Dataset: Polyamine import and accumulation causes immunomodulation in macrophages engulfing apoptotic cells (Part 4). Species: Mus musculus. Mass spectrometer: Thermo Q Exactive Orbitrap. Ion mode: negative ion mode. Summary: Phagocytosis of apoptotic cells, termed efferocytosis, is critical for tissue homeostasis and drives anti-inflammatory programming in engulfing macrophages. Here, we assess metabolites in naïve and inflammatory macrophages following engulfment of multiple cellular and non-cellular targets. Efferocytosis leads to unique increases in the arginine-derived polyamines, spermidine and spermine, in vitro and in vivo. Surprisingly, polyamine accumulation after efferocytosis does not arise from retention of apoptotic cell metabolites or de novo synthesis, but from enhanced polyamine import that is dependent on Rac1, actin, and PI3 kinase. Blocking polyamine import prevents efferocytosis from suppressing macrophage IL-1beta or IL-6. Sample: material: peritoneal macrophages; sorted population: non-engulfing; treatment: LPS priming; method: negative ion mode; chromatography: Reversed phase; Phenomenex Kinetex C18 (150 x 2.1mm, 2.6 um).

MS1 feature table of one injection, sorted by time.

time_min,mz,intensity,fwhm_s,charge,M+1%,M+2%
1.75,129.018,1.6e4,16,-,-,-
1.75,208.072,1.4e4,2,-,-,-
1.75,119.043,1.3e4,2,-,-,-
1.75,176.057,1.3e4,6,-,-,-
1.75,312.973,1.3e5,2,-,-,-
1.75,268.983,1.1e5,2,-,-,-
1.75,236.979,9.0e4,2,-,-,-
1.75,255.088,7.1e4,2,-,-,-
1.75,235.100,5.2e4,5,-,-,-
1.75,285.126,4.6e4,2,-,-,-
1.75,151.050,4.2e4,15,-,-,-
1.75,126.018,3.6e4,56,-,-,-
1.75,153.066,2.7e4,15,-,-,-
1.75,221.085,2.7e4,4,-,-,-
1.75,158.071,2.4e4,9,-,-,-
1.76,111.055,5.9e4,19,-,-,-
1.76,117.002,3.1e4,14,-,-,-
1.76,153.029,2.2e4,14,-,-,-
1.76,253.111,2.2e4,2,-,-,-
1.76,144.029,2.0e4,14,-,-,-
1.76,131.045,1.6e4,19,-,-,-
1.76,188.057,1.4e4,3,-,-,-
1.77,175.079,1.2e5,4,1,14,-
1.77,84.027,1.1e5,33,-,-,-
1.77,498.289,1.1e5,2,-,-,-
1.77,157.068,1.1e5,5,-,-,-
1.77,115.005,9.6e4,17,-,-,-
1.77,128.070,8.9e4,66,-,-,-
1.77,130.058,5.6e4,19,-,-,-
1.77,161.063,5.4e4,3,-,-,-
1.77,122.023,4.6e4,18,-,-,-
1.77,375.052,4.6e4,6,-,-,-
1.77,155.045,3.8e4,21,-,-,-
1.77,143.020,3.6e4,9,-,-,-
1.77,141.066,3.2e4,11,-,-,-
1.77,230.139,3.1e4,1,-,-,-
1.77,192.077,2.7e4,13,-,-,-
1.77,84.019,2.7e4,12,-,-,-
1.77,261.059,2.6e4,6,-,-,-
1.77,155.081,2.2e4,4,-,-,-
